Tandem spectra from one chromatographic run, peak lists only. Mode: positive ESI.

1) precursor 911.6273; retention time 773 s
911.629 : 1000 | 572.390 : 231 | 415.222 : 198 | 477.318 : 188 | 591.260 : 128 | 146.112 : 118 | 573.391 : 117 | 378.192 : 108 | 416.221 : 104 | 387.228 : 97 | 433.231 : 95 | 856.596 : 92 | 854.570 : 91 | 563.349 : 76 | 360.224 : 73 | 388.237 : 73 | 723.360 : 73 | 747.507 : 73 | 637.321 : 69 | 478.324 : 66 | 358.166 : 66 | 882.497 : 66

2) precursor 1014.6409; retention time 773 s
1014.650 : 1000 | 476.225 : 130 | 956.653 : 127 | 955.649 : 121 | 398.197 : 117 | 416.211 : 111 | 954.620 : 108 | 762.532 : 78 | 325.191 : 72 | 1011.529 : 66 | 873.664 : 63 | 380.185 : 60 | 370.198 : 53 | 255.201 : 52 | 958.670 : 50 | 894.607 : 49 | 458.210 : 48 | 995.695 : 47 | 896.609 : 46 | 349.132 : 45 | 591.884 : 45 | 1010.697 : 44

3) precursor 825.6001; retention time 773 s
334.164 : 1000 | 825.600 : 859 | 770.550 : 716 | 306.170 : 523 | 288.158 : 384 | 352.175 : 370 | 658.433 : 370 | 316.156 : 344 | 718.447 : 274 | 332.148 : 248 | 768.541 : 241 | 286.145 : 233 | 769.544 : 229 | 710.529 : 221 | 270.148 : 207 | 822.707 : 206 | 269.108 : 193 | 316.223 : 190 | 260.165 : 183 | 477.323 : 172 | 656.416 : 172 | 823.550 : 170

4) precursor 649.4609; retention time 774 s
649.464 : 1000 | 647.450 : 565 | 213.076 : 295 | 589.441 : 213 | 477.317 : 121 | 535.323 : 118 | 537.340 : 91 | 423.199 : 87 | 536.325 : 70 | 195.064 : 68 | 167.069 : 67 | 305.172 : 55 | 590.444 : 50 | 425.212 : 46 | 149.059 : 45 | 538.345 : 40 | 177.055 : 35 | 214.081 : 31 | 365.193 : 31 | 193.047 : 30 | 591.383 : 27 | 196.067 : 23

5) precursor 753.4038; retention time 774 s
709.379 : 1000 | 711.380 : 979 | 710.383 : 591 | 712.382 : 384 | 713.387 : 76 | 693.348 : 59 | 749.507 : 34 | 694.353 : 33 | 695.347 : 26

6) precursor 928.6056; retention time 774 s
928.611 : 1000 | 390.191 : 196 | 868.586 : 171 | 372.183 : 156 | 326.175 : 144 | 344.185 : 136 | 869.601 : 80 | 925.651 : 61 | 298.183 : 55 | 354.170 : 52 | 926.664 : 45 | 345.185 : 43 | 373.180 : 39 | 870.599 : 38 | 654.291 : 36 | 391.196 : 36 | 593.274 : 35 | 408.205 : 35 | 697.462 : 34 | 653.285 : 34 | 756.463 : 31 | 317.172 : 30

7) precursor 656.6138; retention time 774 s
656.615 : 1000 | 477.316 : 111 | 282.278 : 80 | 288.231 : 64 | 653.482 : 64 | 489.318 : 60 | 538.889 : 56 | 225.071 : 48 | 365.208 : 48 | 653.656 : 43 | 428.370 : 42 | 594.510 : 42 | 395.202 : 41

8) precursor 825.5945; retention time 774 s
825.590 : 1000 | 334.165 : 589 | 770.548 : 389 | 288.158 : 311 | 316.149 : 270 | 771.556 : 256 | 822.707 : 251 | 352.172 : 247 | 658.423 : 220 | 821.700 : 218 | 477.320 : 172 | 768.537 : 172 | 306.170 : 157 | 486.357 : 147 | 350.156 : 146 | 661.464 : 146 | 822.607 : 146 | 374.157 : 144 | 389.207 : 142 | 598.403 : 136 | 260.165 : 129 | 317.223 : 127

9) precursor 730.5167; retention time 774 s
730.525 : 1000 | 293.171 : 238 | 727.525 : 209 | 250.144 : 203 | 728.530 : 178 | 728.617 : 170 | 270.098 : 162 | 207.133 : 160 | 294.187 : 135 | 726.627 : 128 | 488.386 : 126 | 474.380 : 112 | 251.148 : 106 | 297.093 : 106 | 279.099 : 105 | 477.316 : 104 | 381.222 : 97 | 208.134 : 95 | 206.085 : 94 | 569.592 : 94 | 253.099 : 93 | 667.529 : 92

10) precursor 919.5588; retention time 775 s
919.561 : 1000 | 917.612 : 538 | 916.613 : 536 | 915.616 : 274 | 564.273 : 205 | 378.196 : 198 | 591.257 : 193 | 477.266 : 179 | 321.134 : 177 | 856.594 : 162 | 390.194 : 147 | 536.238 : 145 | 506.269 : 141 | 604.259 : 138 | 322.134 : 130 | 507.270 : 128 | 639.278 : 125 | 607.245 : 119 | 578.287 : 114 | 326.175 : 109 | 579.283 : 107 | 563.257 : 106

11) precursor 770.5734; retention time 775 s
770.570 : 1000 | 663.410 : 486 | 251.095 : 277 | 313.273 : 240 | 146.118 : 225 | 551.280 : 210 | 147.117 : 171 | 269.098 : 157 | 768.638 : 155 | 768.673 : 142 | 205.086 : 136 | 381.223 : 125 | 263.091 : 123 | 645.396 : 122 | 261.072 : 119 | 726.565 : 112 | 767.621 : 112 | 391.282 : 108 | 219.062 : 106 | 437.226 : 103 | 521.311 : 100 | 594.521 : 92

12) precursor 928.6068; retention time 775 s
928.612 : 1000 | 372.180 : 137 | 390.191 : 124 | 344.186 : 107 | 868.585 : 107 | 869.594 : 104 | 326.173 : 102 | 373.184 : 75 | 354.170 : 50 | 925.639 : 47 | 391.190 : 44 | 298.182 : 42 | 328.189 : 40 | 345.190 : 40 | 355.169 : 37 | 756.462 : 37 | 653.298 : 35 | 696.435 : 31 | 280.171 : 30 | 816.484 : 30 | 870.602 : 29 | 817.490 : 28

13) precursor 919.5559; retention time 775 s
919.559 : 1000 | 916.609 : 362 | 917.616 : 267 | 578.282 : 208 | 477.263 : 114 | 579.291 : 114 | 535.238 : 101 | 491.243 : 93 | 505.253 : 90 | 531.252 : 88 | 915.621 : 86 | 591.259 : 86 | 507.262 : 82 | 492.238 : 80 | 360.179 : 75 | 563.271 : 74 | 651.274 : 73 | 564.265 : 67 | 652.281 : 67 | 391.184 : 65 | 562.329 : 63 | 605.282 : 60

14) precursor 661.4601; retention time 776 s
661.464 : 1000 | 269.104 : 466 | 659.478 : 187 | 658.513 : 157 | 308.150 : 156 | 233.083 : 152 | 550.333 : 150 | 251.093 : 143 | 159.080 : 137 | 549.345 : 136 | 658.634 : 129 | 657.621 : 126 | 551.342 : 112 | 441.236 : 103 | 438.223 : 102 | 489.315 : 102 | 377.187 : 94 | 439.200 : 90 | 179.106 : 87 | 144.103 : 86 | 658.468 : 84 | 508.331 : 73

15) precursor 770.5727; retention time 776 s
770.571 : 1000 | 663.406 : 470 | 146.117 : 354 | 767.625 : 285 | 269.106 : 272 | 551.272 : 246 | 768.621 : 244 | 307.082 : 228 | 381.227 : 197 | 233.082 : 187 | 205.082 : 175 | 766.644 : 165 | 662.378 : 159 | 313.269 : 154 | 623.417 : 154 | 289.073 : 152 | 279.105 : 146 | 727.540 : 146 | 235.055 : 140 | 381.147 : 136 | 347.187 : 132 | 766.486 : 128

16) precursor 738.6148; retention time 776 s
269.102 : 1000 | 381.228 : 419 | 251.090 : 357 | 308.148 : 338 | 233.082 : 249 | 684.515 : 231 | 630.395 : 212 | 736.608 : 209 | 187.079 : 196 | 474.381 : 194 | 236.151 : 190 | 572.384 : 163 | 262.143 : 156 | 631.396 : 154 | 270.111 : 152 | 272.125 : 143 | 280.155 : 132 | 682.506 : 129 | 309.150 : 127 | 570.378 : 125 | 289.133 : 121 | 735.494 : 121

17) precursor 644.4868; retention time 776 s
535.325 : 1000 | 475.301 : 525 | 423.203 : 494 | 193.050 : 425 | 211.059 : 377 | 644.478 : 263 | 474.294 : 239 | 424.194 : 231 | 587.430 : 206 | 213.075 : 193 | 383.205 : 186 | 303.160 : 165 | 347.176 : 152 | 210.097 : 151 | 147.046 : 145 | 165.056 : 130 | 536.326 : 127 | 641.336 : 124 | 195.060 : 123 | 183.063 : 120 | 453.325 : 118 | 253.069 : 113

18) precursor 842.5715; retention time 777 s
842.574 : 1000 | 122.097 : 275 | 318.171 : 156 | 364.181 : 132 | 146.122 : 125 | 782.550 : 125 | 783.565 : 125 | 346.166 : 123 | 670.423 : 111 | 730.462 : 111 | 839.609 : 104 | 300.157 : 103 | 558.302 : 100 | 118.122 : 95 | 282.147 : 85 | 272.164 : 80 | 671.437 : 77 | 840.616 : 74 | 328.153 : 71 | 309.130 : 70 | 784.610 : 66 | 612.405 : 57

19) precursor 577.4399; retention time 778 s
577.442 : 1000 | 295.191 : 201 | 575.415 : 57 | 296.187 : 51 | 253.141 : 45 | 285.274 : 43 | 310.137 : 37 | 188.098 : 35 | 350.221 : 35 | 531.418 : 35 | 205.159 : 34 | 535.393 : 34 | 253.176 : 33 | 575.305 : 29 | 208.131 : 27 | 536.408 : 24

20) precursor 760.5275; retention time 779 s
760.533 : 1000 | 757.562 : 399 | 758.584 : 246 | 648.408 : 242 | 364.186 : 170 | 236.148 : 153 | 548.394 : 136 | 756.615 : 104 | 432.238 : 100 | 536.279 : 100 | 758.031 : 88 | 538.325 : 84 | 604.349 : 79 | 646.458 : 79 | 217.090 : 72 | 500.397 : 72 | 521.253 : 72 | 236.075 : 70 | 498.381 : 68 | 549.390 : 65 | 318.170 : 63 | 758.484 : 60

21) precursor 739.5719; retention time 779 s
308.151 : 1000 | 684.516 : 607 | 632.411 : 593 | 269.101 : 499 | 251.094 : 459 | 262.142 : 390 | 290.138 : 390 | 630.395 : 339 | 570.369 : 326 | 572.389 : 324 | 576.428 : 310 | 575.426 : 305 | 608.413 : 273 | 737.533 : 267 | 520.291 : 256 | 400.248 : 239 | 737.616 : 237 | 474.371 : 236 | 553.372 : 236 | 631.398 : 233 | 683.509 : 231 | 550.406 : 228

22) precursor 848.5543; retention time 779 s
844.581 : 1000 | 848.558 : 910 | 845.581 : 647 | 846.574 : 452 | 309.130 : 434 | 128.106 : 302 | 846.710 : 300 | 787.527 : 293 | 785.558 : 286 | 675.420 : 266 | 366.181 : 213 | 319.167 : 210 | 217.124 : 208 | 251.085 : 195 | 245.114 : 192 | 301.165 : 186 | 300.156 : 177 | 308.151 : 175 | 328.147 : 175 | 273.110 : 170 | 347.171 : 163 | 843.592 : 163

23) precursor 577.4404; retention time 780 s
577.441 : 1000 | 295.185 : 113 | 575.437 : 106 | 237.149 : 76 | 208.128 : 49 | 563.499 : 47 | 110.887 : 36 | 535.235 : 34 | 536.003 : 33 | 575.382 : 29 | 574.458 : 29 | 313.271 : 24

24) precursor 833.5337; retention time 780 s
833.539 : 1000 | 831.586 : 627 | 295.118 : 490 | 830.583 : 485 | 346.165 : 364 | 277.106 : 296 | 259.096 : 242 | 249.110 : 234 | 829.602 : 188 | 231.100 : 168 | 364.175 : 133 | 334.167 : 116 | 203.103 : 105 | 296.119 : 105 | 771.545 : 92 | 328.157 : 88 | 588.417 : 81 | 661.397 : 81 | 177.059 : 76 | 282.150 : 75 | 300.161 : 75 | 185.099 : 73

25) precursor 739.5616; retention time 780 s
739.560 : 1000 | 308.151 : 769 | 575.427 : 723 | 251.090 : 557 | 632.411 : 380 | 684.515 : 358 | 576.429 : 346 | 572.390 : 339 | 630.397 : 328 | 737.604 : 259 | 474.377 : 253 | 553.377 : 231 | 217.122 : 228 | 550.406 : 214 | 309.152 : 211 | 244.135 : 208 | 665.496 : 208 | 682.489 : 205 | 290.137 : 202 | 262.145 : 199 | 306.135 : 187 | 225.073 : 168

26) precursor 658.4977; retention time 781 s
549.342 : 1000 | 225.077 : 998 | 437.216 : 332 | 658.502 : 278 | 656.485 : 267 | 179.072 : 262 | 207.065 : 236 | 489.318 : 232 | 656.618 : 215 | 550.343 : 214 | 601.442 : 200 | 377.192 : 177 | 226.080 : 143 | 197.082 : 125 | 438.221 : 116 | 467.335 : 104 | 151.076 : 102 | 546.377 : 94 | 432.236 : 87 | 544.359 : 86 | 161.060 : 72 | 602.452 : 68

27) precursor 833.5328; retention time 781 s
833.540 : 1000 | 831.590 : 638 | 830.585 : 578 | 346.165 : 526 | 277.105 : 503 | 259.095 : 462 | 295.118 : 441 | 318.169 : 237 | 328.149 : 223 | 829.590 : 208 | 334.163 : 193 | 364.177 : 189 | 773.514 : 139 | 477.302 : 134 | 300.159 : 131 | 770.562 : 129 | 337.133 : 125 | 588.408 : 122 | 260.164 : 121 | 496.353 : 120 | 118.124 : 117 | 720.480 : 116

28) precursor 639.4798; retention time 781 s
225.076 : 1000 | 179.070 : 226 | 197.081 : 179 | 151.075 : 172 | 207.065 : 155 | 226.081 : 143 | 468.340 : 131 | 467.340 : 130 | 355.211 : 127 | 356.209 : 72 | 337.200 : 51 | 161.061 : 47 | 469.362 : 46 | 180.075 : 45 | 243.083 : 40 | 283.264 : 40 | 198.088 : 39 | 338.209 : 38 | 283.142 : 38 | 339.214 : 38 | 152.078 : 37 | 227.086 : 36

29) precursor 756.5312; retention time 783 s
756.539 : 1000 | 320.149 : 251 | 696.517 : 137 | 122.096 : 130 | 712.386 : 112 | 274.145 : 105 | 302.142 : 95 | 754.628 : 90 | 697.519 : 88 | 754.662 : 86 | 711.384 : 85 | 118.087 : 83 | 584.395 : 81 | 118.122 : 72 | 644.415 : 69 | 752.642 : 68 | 645.424 : 61 | 753.645 : 59 | 321.151 : 59 | 364.168 : 58 | 292.154 : 55 | 488.397 : 54

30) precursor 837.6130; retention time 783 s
346.165 : 1000 | 782.555 : 427 | 300.159 : 414 | 318.172 : 303 | 730.454 : 267 | 837.605 : 208 | 670.430 : 207 | 783.566 : 183 | 364.179 : 183 | 328.152 : 146 | 834.559 : 143 | 254.153 : 143 | 835.564 : 131 | 558.308 : 130 | 610.408 : 116 | 272.166 : 112 | 833.548 : 109 | 277.104 : 108 | 301.160 : 106 | 273.149 : 87 | 347.165 : 82 | 310.140 : 80

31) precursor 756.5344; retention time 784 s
756.538 : 1000 | 320.151 : 210 | 696.518 : 135 | 584.392 : 116 | 644.413 : 69 | 697.526 : 68 | 302.138 : 66 | 472.267 : 52 | 321.151 : 40 | 645.418 : 40 | 122.096 : 38 | 274.143 : 38 | 292.156 : 37 | 256.134 : 35 | 585.395 : 33 | 712.386 : 30 | 228.136 : 25 | 317.174 : 23 | 303.147 : 22 | 753.578 : 20 | 711.376 : 18 | 473.270 : 18

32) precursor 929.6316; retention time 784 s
929.640 : 1000 | 870.618 : 273 | 869.615 : 218 | 927.605 : 210 | 390.189 : 169 | 565.276 : 139 | 563.369 : 124 | 871.630 : 120 | 326.176 : 112 | 847.628 : 102 | 372.182 : 101 | 367.183 : 92 | 373.190 : 87 | 593.274 : 84 | 810.601 : 84 | 926.658 : 84 | 868.578 : 80 | 321.190 : 75 | 564.364 : 75 | 676.484 : 74 | 122.096 : 73 | 391.190 : 72

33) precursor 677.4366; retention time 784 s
677.442 : 1000 | 675.478 : 235 | 320.143 : 166 | 675.403 : 101 | 590.480 : 96 | 504.359 : 83 | 291.149 : 82 | 675.605 : 81 | 191.064 : 75 | 674.055 : 75 | 95.087 : 74 | 191.100 : 74 | 338.173 : 74 | 393.281 : 74 | 674.481 : 65 | 574.414 : 61 | 283.122 : 60 | 573.419 : 56 | 673.594 : 55 | 293.149 : 52 | 563.364 : 51

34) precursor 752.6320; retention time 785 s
320.149 : 1000 | 696.519 : 424 | 302.142 : 345 | 584.391 : 318 | 709.381 : 298 | 711.378 : 227 | 749.535 : 210 | 274.143 : 200 | 644.414 : 197 | 748.529 : 182 | 697.517 : 166 | 710.383 : 153 | 752.636 : 134 | 321.154 : 133 | 472.267 : 132 | 750.544 : 132 | 292.155 : 128 | 256.135 : 119 | 303.140 : 114 | 585.395 : 113 | 317.170 : 110 | 246.150 : 102

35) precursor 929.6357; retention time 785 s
929.639 : 1000 | 372.176 : 301 | 869.619 : 299 | 927.601 : 259 | 870.629 : 214 | 390.192 : 194 | 675.495 : 167 | 563.372 : 136 | 461.294 : 115 | 451.235 : 113 | 809.594 : 111 | 354.173 : 109 | 847.645 : 106 | 810.579 : 103 | 871.635 : 103 | 323.119 : 99 | 868.595 : 94 | 326.172 : 91 | 332.152 : 91 | 452.238 : 91 | 373.184 : 90 | 848.636 : 85

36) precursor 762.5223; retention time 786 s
758.548 : 1000 | 759.547 : 720 | 762.524 : 533 | 698.534 : 263 | 122.097 : 262 | 760.560 : 204 | 701.492 : 182 | 275.141 : 175 | 265.110 : 170 | 757.533 : 156 | 219.103 : 155 | 589.370 : 147 | 699.506 : 147 | 264.129 : 138 | 221.128 : 132 | 128.106 : 131 | 500.387 : 130 | 236.149 : 123 | 641.477 : 118 | 320.161 : 115 | 247.094 : 114 | 274.139 : 114

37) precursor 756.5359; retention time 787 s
756.540 : 1000 | 320.150 : 229 | 696.516 : 140 | 584.391 : 122 | 644.412 : 97 | 274.145 : 77 | 472.267 : 67 | 302.138 : 65 | 697.521 : 59 | 256.135 : 45 | 321.153 : 45 | 292.154 : 39 | 645.416 : 37 | 585.395 : 35 | 246.149 : 29 | 501.316 : 27 | 228.137 : 26 | 698.524 : 20 | 265.105 : 19 | 317.172 : 18 | 532.286 : 17 | 303.140 : 17

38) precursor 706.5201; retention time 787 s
706.521 : 1000 | 550.413 : 229 | 448.336 : 178 | 438.279 : 171 | 704.516 : 171 | 703.501 : 164 | 548.400 : 145 | 392.272 : 134 | 702.528 : 120 | 436.263 : 109 | 420.285 : 107 | 439.294 : 103 | 336.213 : 102 | 247.163 : 98 | 408.211 : 98 | 337.212 : 89 | 594.398 : 89 | 288.122 : 88 | 365.214 : 88 | 482.281 : 85 | 551.426 : 85 | 189.123 : 83

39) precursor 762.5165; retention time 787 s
758.547 : 1000 | 762.523 : 576 | 759.546 : 499 | 219.102 : 302 | 265.107 : 282 | 247.097 : 262 | 701.499 : 213 | 646.424 : 203 | 647.425 : 181 | 760.539 : 158 | 122.096 : 151 | 502.404 : 150 | 698.519 : 144 | 237.106 : 139 | 649.387 : 132 | 585.396 : 131 | 337.224 : 126 | 586.397 : 126 | 321.147 : 124 | 257.136 : 123 | 283.117 : 122 | 173.096 : 118

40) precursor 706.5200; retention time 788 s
706.524 : 1000 | 436.269 : 253 | 594.397 : 213 | 448.348 : 161 | 550.400 : 150 | 336.218 : 136 | 703.480 : 124 | 380.205 : 122 | 234.151 : 112 | 392.288 : 110 | 438.279 : 110 | 288.119 : 104 | 396.268 : 98 | 437.277 : 96 | 177.092 : 94 | 464.269 : 93 | 465.261 : 93 | 492.330 : 92 | 372.256 : 91 | 570.462 : 90 | 704.567 : 87 | 242.122 : 85

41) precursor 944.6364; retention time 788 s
944.643 : 1000 | 377.124 : 348 | 942.635 : 345 | 941.634 : 323 | 941.709 : 189 | 122.095 : 135 | 884.621 : 134 | 293.174 : 123 | 333.142 : 123 | 368.147 : 121 | 888.584 : 120 | 146.116 : 118 | 395.133 : 118 | 775.459 : 113 | 285.115 : 107 | 451.199 : 106 | 881.633 : 103 | 411.204 : 100 | 772.476 : 100 | 887.588 : 96 | 392.170 : 95 | 883.601 : 95

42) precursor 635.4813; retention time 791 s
635.484 : 1000 | 353.230 : 232 | 633.414 : 172 | 225.074 : 169 | 633.457 : 101 | 633.502 : 99 | 311.178 : 87 | 354.225 : 84 | 207.063 : 77 | 632.490 : 70 | 632.443 : 58 | 237.137 : 51 | 398.336 : 51 | 633.577 : 51 | 467.333 : 50 | 264.132 : 49 | 209.129 : 46 | 355.204 : 43 | 280.115 : 36

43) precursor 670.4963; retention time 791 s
670.496 : 1000 | 558.375 : 300 | 177.086 : 180 | 497.377 : 145 | 337.236 : 143 | 446.251 : 118 | 559.383 : 116 | 668.620 : 99 | 630.381 : 84 | 334.119 : 83 | 629.368 : 80 | 446.383 : 63 | 668.562 : 62 | 389.232 : 61 | 447.257 : 52 | 151.075 : 51 | 276.193 : 50 | 498.383 : 44 | 338.241 : 41 | 265.178 : 40 | 316.119 : 40 | 163.145 : 39

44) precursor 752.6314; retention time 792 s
644.407 : 1000 | 320.151 : 883 | 752.634 : 775 | 696.515 : 731 | 584.393 : 524 | 709.372 : 478 | 488.391 : 437 | 697.510 : 402 | 292.152 : 386 | 711.376 : 384 | 246.147 : 370 | 236.146 : 359 | 146.117 : 356 | 274.144 : 352 | 750.619 : 326 | 562.406 : 313 | 500.391 : 308 | 228.138 : 276 | 532.283 : 274 | 472.265 : 267 | 474.369 : 248 | 229.127 : 246

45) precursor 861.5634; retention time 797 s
861.565 : 1000 | 293.099 : 384 | 859.607 : 247 | 333.094 : 231 | 801.543 : 209 | 517.272 : 207 | 803.556 : 207 | 858.601 : 202 | 859.698 : 193 | 293.173 : 190 | 311.117 : 178 | 858.656 : 175 | 802.553 : 163 | 351.111 : 158 | 857.611 : 158 | 367.169 : 146 | 294.107 : 144 | 689.426 : 142 | 275.088 : 134 | 309.101 : 127 | 313.120 : 118 | 747.529 : 116

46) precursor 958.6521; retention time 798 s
958.660 : 1000 | 349.125 : 393 | 956.637 : 313 | 406.185 : 199 | 899.631 : 143 | 331.115 : 127 | 303.118 : 116 | 350.136 : 109 | 901.594 : 106 | 896.625 : 89 | 321.131 : 88 | 298.177 : 75 | 405.187 : 73 | 898.632 : 72 | 314.183 : 70 | 407.190 : 70 | 841.594 : 70 | 367.142 : 69 | 360.173 : 67 | 477.316 : 65 | 902.623 : 63 | 275.139 : 61

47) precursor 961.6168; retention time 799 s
961.617 : 1000 | 959.659 : 531 | 958.656 : 527 | 349.128 : 250 | 367.136 : 153 | 331.116 : 118 | 303.121 : 100 | 957.645 : 90 | 902.604 : 88 | 901.598 : 87 | 406.180 : 77 | 786.504 : 77 | 899.645 : 75 | 285.109 : 72 | 321.136 : 70 | 371.163 : 61 | 350.131 : 60 | 898.648 : 59 | 842.578 : 55 | 146.118 : 48 | 903.622 : 46 | 405.195 : 45

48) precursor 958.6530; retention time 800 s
958.658 : 1000 | 349.129 : 249 | 956.638 : 229 | 303.121 : 106 | 898.636 : 92 | 367.138 : 86 | 901.604 : 80 | 331.119 : 77 | 406.184 : 75 | 902.612 : 61 | 350.130 : 60 | 899.643 : 59 | 321.136 : 58 | 423.198 : 57 | 370.161 : 52 | 786.519 : 52 | 847.556 : 48 | 351.135 : 46 | 368.149 : 45 | 903.608 : 39 | 405.186 : 38 | 298.184 : 38

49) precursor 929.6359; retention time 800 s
929.643 : 1000 | 565.281 : 741 | 566.283 : 559 | 869.621 : 428 | 653.295 : 309 | 844.592 : 292 | 563.374 : 164 | 654.295 : 159 | 567.285 : 153 | 870.626 : 142 | 451.242 : 136 | 845.576 : 119 | 461.302 : 113 | 433.319 : 112 | 367.191 : 110 | 607.255 : 99 | 926.667 : 96 | 548.237 : 94 | 568.300 : 94 | 368.194 : 93 | 848.630 : 92 | 305.097 : 88

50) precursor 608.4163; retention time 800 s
608.418 : 1000 | 606.438 : 102 | 605.422 : 98 | 253.155 : 66 | 606.589 : 43 | 605.507 : 42

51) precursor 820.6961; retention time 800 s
820.698 : 1000 | 558.470 : 424 | 498.378 : 329 | 817.574 : 270 | 818.590 : 234 | 817.436 : 144 | 559.471 : 136 | 761.605 : 126 | 305.146 : 119 | 818.683 : 99 | 236.150 : 96 | 540.471 : 92 | 816.527 : 84 | 560.487 : 83 | 607.454 : 79 | 318.212 : 78 | 628.308 : 77 | 686.372 : 77 | 323.163 : 74 | 817.847 : 74 | 762.599 : 73 | 499.377 : 70

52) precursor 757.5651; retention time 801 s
757.569 : 1000 | 645.449 : 138 | 515.380 : 122 | 431.251 : 77 | 432.243 : 76 | 646.445 : 66 | 754.652 : 66 | 516.381 : 56 | 754.613 : 53 | 755.615 : 49 | 753.642 : 46 | 755.633 : 36 | 223.067 : 32 | 319.132 : 30 | 403.253 : 30 | 236.146 : 28 | 515.312 : 28 | 359.027 : 27 | 385.242 : 27 | 755.649 : 27 | 498.373 : 25 | 320.110 : 25

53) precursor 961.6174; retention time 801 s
961.622 : 1000 | 958.660 : 969 | 959.667 : 692 | 349.127 : 288 | 331.119 : 182 | 303.123 : 153 | 898.643 : 133 | 367.140 : 116 | 350.128 : 115 | 406.185 : 112 | 957.655 : 109 | 901.597 : 103 | 899.631 : 94 | 351.146 : 80 | 423.197 : 76 | 388.177 : 67 | 313.112 : 54 | 407.190 : 50 | 902.628 : 48 | 903.632 : 48 | 424.203 : 47 | 849.512 : 47

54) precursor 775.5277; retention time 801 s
775.534 : 1000 | 663.408 : 160 | 664.413 : 101 | 773.617 : 75 | 719.475 : 55 | 551.281 : 49 | 265.074 : 48 | 267.084 : 45 | 773.576 : 45 | 195.155 : 38 | 773.561 : 38 | 720.472 : 37 | 129.114 : 36 | 666.420 : 35 | 309.182 : 33 | 335.259 : 33 | 665.412 : 33 | 495.250 : 32 | 272.176 : 32 | 533.285 : 31 | 61.088 : 31 | 603.384 : 27

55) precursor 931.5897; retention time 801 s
565.280 : 1000 | 931.596 : 933 | 566.285 : 773 | 929.643 : 480 | 567.293 : 217 | 869.625 : 206 | 844.583 : 189 | 653.296 : 156 | 845.594 : 136 | 608.256 : 123 | 870.624 : 123 | 493.258 : 96 | 568.292 : 89 | 654.297 : 86 | 305.101 : 83 | 591.247 : 83 | 607.258 : 81 | 655.302 : 80 | 873.609 : 68 | 847.643 : 67 | 479.307 : 66 | 563.229 : 64

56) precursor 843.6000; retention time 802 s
843.610 : 1000 | 305.148 : 236 | 783.585 : 199 | 761.598 : 192 | 784.589 : 103 | 762.599 : 93 | 503.248 : 70 | 649.469 : 68 | 650.488 : 67 | 800.521 : 61 | 417.266 : 61 | 841.545 : 58 | 671.459 : 55 | 537.353 : 54 | 559.328 : 50 | 601.413 : 50 | 672.456 : 49 | 323.155 : 48 | 497.335 : 48 | 785.586 : 47 | 841.614 : 47 | 108.079 : 46

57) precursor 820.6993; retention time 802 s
820.704 : 1000 | 559.478 : 298 | 498.373 : 296 | 558.473 : 241 | 818.587 : 142 | 761.590 : 132 | 236.145 : 124 | 305.151 : 108 | 816.551 : 104 | 538.261 : 99 | 480.363 : 97 | 762.603 : 93 | 540.464 : 92 | 705.434 : 89 | 158.096 : 81 | 649.477 : 80 | 680.883 : 79 | 499.375 : 77 | 817.588 : 73 | 277.160 : 63 | 435.274 : 61 | 556.449 : 59

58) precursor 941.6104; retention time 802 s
941.618 : 1000 | 685.375 : 94 | 659.361 : 82 | 660.362 : 73 | 686.382 : 49 | 779.570 : 48 | 423.200 : 45 | 939.593 : 44 | 392.169 : 38 | 122.097 : 31 | 346.172 : 31 | 356.150 : 30 | 881.629 : 30 | 687.380 : 29 | 348.179 : 27 | 937.570 : 27 | 900.537 : 26 | 192.031 : 26 | 349.130 : 26 | 406.217 : 25 | 939.683 : 25 | 339.285 : 24

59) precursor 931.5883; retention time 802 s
931.597 : 1000 | 565.281 : 952 | 566.284 : 622 | 653.298 : 360 | 567.294 : 241 | 929.646 : 217 | 607.254 : 184 | 844.593 : 128 | 845.585 : 97 | 869.627 : 80 | 654.307 : 79 | 593.276 : 78 | 871.631 : 74 | 675.504 : 73 | 928.685 : 73 | 647.385 : 69 | 388.167 : 62 | 605.249 : 60 | 655.313 : 59 | 385.262 : 54 | 606.240 : 53 | 847.631 : 52

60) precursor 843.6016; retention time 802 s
843.606 : 1000 | 761.599 : 171 | 784.598 : 133 | 305.152 : 122 | 840.628 : 113 | 533.255 : 107 | 783.588 : 80 | 734.520 : 72 | 565.234 : 71 | 341.181 : 69 | 146.114 : 66 | 649.482 : 66 | 541.409 : 63 | 650.478 : 62 | 109.085 : 61 | 146.131 : 58 | 731.476 : 57 | 762.621 : 57 | 216.985 : 56 | 519.338 : 56 | 593.278 : 56 | 263.177 : 56

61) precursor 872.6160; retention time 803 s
872.619 : 1000 | 869.565 : 439 | 870.569 : 358 | 595.259 : 351 | 591.260 : 335 | 592.261 : 294 | 593.278 : 243 | 535.231 : 174 | 323.115 : 171 | 533.244 : 143 | 815.561 : 107 | 596.253 : 97 | 420.204 : 91 | 122.097 : 78 | 758.474 : 76 | 812.611 : 72 | 305.103 : 67 | 759.475 : 66 | 537.250 : 65 | 593.840 : 65 | 123.108 : 62 | 334.165 : 60

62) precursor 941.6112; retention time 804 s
941.620 : 1000 | 685.378 : 85 | 659.363 : 61 | 686.375 : 51 | 339.292 : 33 | 660.362 : 33 | 347.085 : 23 | 779.570 : 23 | 349.130 : 21 | 518.229 : 21 | 364.178 : 20 | 780.565 : 20 | 654.907 : 19 | 938.570 : 19 | 365.103 : 18 | 882.617 : 18 | 257.247 : 18 | 350.144 : 18 | 124.092 : 17 | 423.238 : 17 | 494.303 : 17 | 280.134 : 16

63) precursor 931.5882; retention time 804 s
931.592 : 1000 | 566.286 : 814 | 565.281 : 750 | 607.253 : 191 | 567.293 : 182 | 653.294 : 167 | 929.633 : 145 | 844.585 : 143 | 845.584 : 118 | 593.273 : 97 | 608.264 : 95 | 655.251 : 91 | 339.292 : 86 | 885.547 : 86 | 654.310 : 68 | 655.304 : 68 | 869.613 : 66 | 625.202 : 65 | 638.274 : 65 | 563.219 : 64 | 623.252 : 63 | 928.684 : 61

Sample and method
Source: Cyanobacteria
Mass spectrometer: maXis
Preparation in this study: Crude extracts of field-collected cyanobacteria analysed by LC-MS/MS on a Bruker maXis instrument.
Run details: material: field-collected marine cyanobacteria crude extract; method: maXis LC-MS/MS
Data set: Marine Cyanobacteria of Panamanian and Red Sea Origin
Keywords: cyanobacteria
